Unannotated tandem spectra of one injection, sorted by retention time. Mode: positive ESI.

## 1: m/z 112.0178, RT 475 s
70.9420	7
71.9296	6
71.9406	2
73.9092	2
77.0130	8
79.9967	2
88.0041	8
88.9523	7
89.0019	100
97.0099	4
98.0072	60
100.0117	3
106.9625	2
107.0124	3

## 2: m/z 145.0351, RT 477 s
78.9973	2
80.9395	1
81.0145	4
84.9597	2
90.0196	1
97.0076	16
103.9555	6
104.0084	2
121.9661	95
122.0192	100
140.0295	1
145.0352	3

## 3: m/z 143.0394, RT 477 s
70.0128	20
79.0180	100
84.9596	1
85.0180	1
88.0232	41
97.0076	6
97.0284	2
102.0338	1
118.9672	1
120.0235	16

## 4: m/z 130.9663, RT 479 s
71.9296	13
72.9373	5
77.9989	5
78.9991	3
79.0181	2
87.0041	37
88.0043	100
89.9400	5
90.9478	4
96.0093	3
97.0095	47
106.0149	3
107.9504	11
111.0201	3
113.9637	13
115.9640	22
116.9717	5
125.9610	19
130.9663	5

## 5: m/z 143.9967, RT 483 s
70.0128	11
75.9454	2
79.0180	70
80.0159	8
84.9598	100
88.0232	35
88.1211	1
89.0213	4
91.0276	7
92.9098	1
93.9556	1
97.0078	5
100.0330	2
102.9702	29
103.9552	3
114.9563	1
116.0020	2
116.9718	14
117.9799	3
120.0234	5
120.9650	9
120.9809	25
121.0271	4
121.9661	56
122.0191	16
134.0124	6
138.9915	5
143.9961	2

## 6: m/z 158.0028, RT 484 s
72.9373	2
74.9378	3
75.9356	2
76.9332	4
78.9972	10
88.9683	3
90.9476	4
92.9481	2
94.9436	2
97.0076	68
102.0913	51
106.9919	34
115.9638	3
116.1067	3
116.9605	2
116.9678	2
117.9593	7
125.0025	100
125.9609	5
128.9508	14
130.0078	2
133.9746	2
134.9724	3
135.9454	4
135.9695	3
146.9611	12
148.0182	4
153.9554	6

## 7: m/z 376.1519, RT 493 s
209.1284	49
218.1283	16
262.7740	15
271.7271	14
292.2004	23
293.1855	33
302.1869	71
341.2411	16
346.4114	16
361.0307	36
376.1521	100

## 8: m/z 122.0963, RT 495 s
70.0128	27
79.0180	100
88.0232	31
122.0963	12

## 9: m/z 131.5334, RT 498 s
71.9296	8
72.9374	4
73.0286	8
78.9988	3
79.0179	1
87.0041	3
88.0043	100
89.0020	5
89.9397	3
90.9476	3
97.0095	50
98.0071	3
99.0031	4
100.0144	3
106.0148	2
107.9503	7
108.9583	1
111.0203	3
113.9636	2
115.9640	21
116.9721	5
117.9593	1
122.0192	8
125.9609	10

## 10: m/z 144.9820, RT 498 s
78.9972	3
80.9395	1
81.0144	3
84.9597	1
90.0197	2
97.0076	13
103.9555	7
104.0084	2
121.9661	100
122.0191	86
144.9821	5

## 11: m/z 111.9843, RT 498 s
70.0735	17
70.9420	7
71.9295	3
76.9956	2
77.0129	2
79.9970	2
82.0112	2
88.0043	12
88.9521	7
89.0019	100
93.9461	1
97.0096	5
98.0072	50
100.0110	2
100.9566	2
106.9631	3
107.0010	1
107.0121	3

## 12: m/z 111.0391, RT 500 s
77.0131	2
77.9989	1
78.9991	3
79.0180	4
83.0857	10
87.0041	9
88.0043	100
89.0020	8
90.9478	1
97.0095	45
98.0074	3
100.0111	2
106.0149	2
108.9581	1

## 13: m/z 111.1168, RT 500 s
70.9419	1
77.0131	1
77.9991	1
78.9990	3
79.0179	4
83.0856	9
87.0041	11
88.0043	100
89.0019	13
93.0698	1
97.0095	48
98.0070	4
100.0114	1
106.0147	2
111.1168	4

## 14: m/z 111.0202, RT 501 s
77.0129	2
77.9989	1
78.9990	2
79.0180	4
83.0856	5
87.0041	12
88.0043	100
89.0018	2
89.0067	1
93.0701	1
96.0091	2
97.0095	46
98.0072	1
98.9609	1
102.9561	1
106.0152	2

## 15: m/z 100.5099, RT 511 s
72.9371	5
74.0064	7
76.9984	10
77.9884	6
83.0856	100
84.0891	10
86.0036	34
89.0020	22
95.0089	9
98.0072	20

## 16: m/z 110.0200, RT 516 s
72.9374	5
74.9979	1
77.9989	15
87.0041	100
90.9477	5
96.0093	8

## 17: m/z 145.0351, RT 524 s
78.9972	2
80.9393	1
81.0144	3
90.0196	2
97.0076	12
103.9555	7
104.0085	2
121.9661	100
122.0192	73
145.0350	3

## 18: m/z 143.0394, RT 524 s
70.0128	20
79.0180	100
84.9598	1
88.0232	39
91.0277	1
97.0076	4
97.0284	1
118.9675	1
120.0236	11

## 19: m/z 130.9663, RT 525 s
71.9296	7
72.9374	3
77.9988	9
78.9985	3
79.0182	2
87.0041	66
88.0042	100
89.9398	3
90.9477	3
96.0093	6
97.0095	52
99.0137	2
106.0148	2
107.9503	8
110.0199	1
111.0202	3
113.9636	26
115.9640	24
116.9717	6
125.9609	14
130.9664	4

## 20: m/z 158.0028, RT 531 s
72.9373	8
74.9378	4
76.9331	6
78.9973	9
88.9686	5
90.9476	6
92.9480	3
93.9461	2
94.9436	4
97.0076	62
102.0913	61
106.9918	35
107.9507	3
115.9638	4
116.9611	4
117.9594	10
120.0232	2
123.9458	2
125.0025	100
125.9610	5
128.9505	16
133.9747	3
134.9726	5
135.9451	10
135.9702	5
146.9613	17
148.0184	3
153.9562	8

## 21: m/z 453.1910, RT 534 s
284.1389	47
297.1482	30
312.1343	28
325.1424	9
434.5162	7
453.1905	100

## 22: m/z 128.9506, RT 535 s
70.9420	6
77.0013	13
85.0070	100
86.0064	88
86.0258	14
87.9557	5
88.9526	5
94.0120	16
95.0116	10
95.0310	14
109.0231	6
111.9684	23
122.0193	26
123.9661	15

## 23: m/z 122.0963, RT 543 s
70.0129	27
79.0180	100
88.0232	30
122.0963	12

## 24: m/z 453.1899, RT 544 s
151.8071	3
174.0912	4
218.1047	4
241.0986	4
284.1393	31
304.2846	3
312.1333	19
453.1904	100

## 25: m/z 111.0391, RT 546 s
70.9421	1
77.9989	1
78.9991	2
79.0181	3
87.0041	10
88.0043	100
89.0019	7
97.0095	46
98.0071	3
106.0148	2

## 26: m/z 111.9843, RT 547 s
70.9420	6
77.0129	3
79.9970	2
88.0042	8
88.9523	5
89.0019	100
97.0095	5
98.0072	51
100.0110	3
100.9563	1
104.9516	1
106.9628	2

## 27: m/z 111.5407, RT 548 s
70.9421	4
77.0130	1
78.9991	2
79.0181	4
88.0043	100
88.9526	2
89.0019	50
93.0702	1
97.0095	51
98.0072	24
98.9615	1
100.0113	2
102.9564	1
106.0147	2
106.9631	1

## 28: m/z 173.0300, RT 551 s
71.9298	2
88.9685	2
89.9400	5
90.9033	6
90.9474	2
97.0076	7
99.0032	25
100.0243	4
104.0088	3
107.9505	5
112.0295	2
115.0542	3
122.0192	100
123.9457	4
125.9608	6
126.9619	2
128.1433	5
128.9510	8
130.9665	3
131.9691	3
132.0036	22
143.0492	3
146.9610	8
148.9772	11
149.9403	8
149.9801	10
150.0142	96
173.0309	2

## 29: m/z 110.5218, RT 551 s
72.9373	4
77.9989	15
78.9991	2
79.0182	1
87.0041	100
88.0043	50
90.9477	5
96.0093	8
97.0095	23
105.0032	1
106.0149	1
108.9582	3

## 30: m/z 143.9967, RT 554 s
70.0128	13
71.0108	2
75.9455	4
76.0105	2
79.0181	97
80.0160	11
84.9598	100
88.0232	53
89.0211	3
91.0276	6
97.0074	3
97.0282	2
100.0334	3
102.9703	29
103.9555	7
116.0017	2
116.9718	23
117.9800	7
120.0238	3
120.9565	2
120.9648	18
120.9807	22
121.9661	81
122.0195	12
132.9668	2
134.0124	6
138.9910	3
143.9970	3

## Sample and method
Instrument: Q Exactive
Study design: A mixture of natural products from the NIH collection was analysed by LC-MS on a Q Exactive.
Preparation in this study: Natural products mixture analysed on a Q Exactive with a 10 cm C18 column.
Material: NIH natural products mixture
Method: Q Exactive, C18 column 10 cm
Title: NIH NP mixture UV
Keywords: NIH Natural products
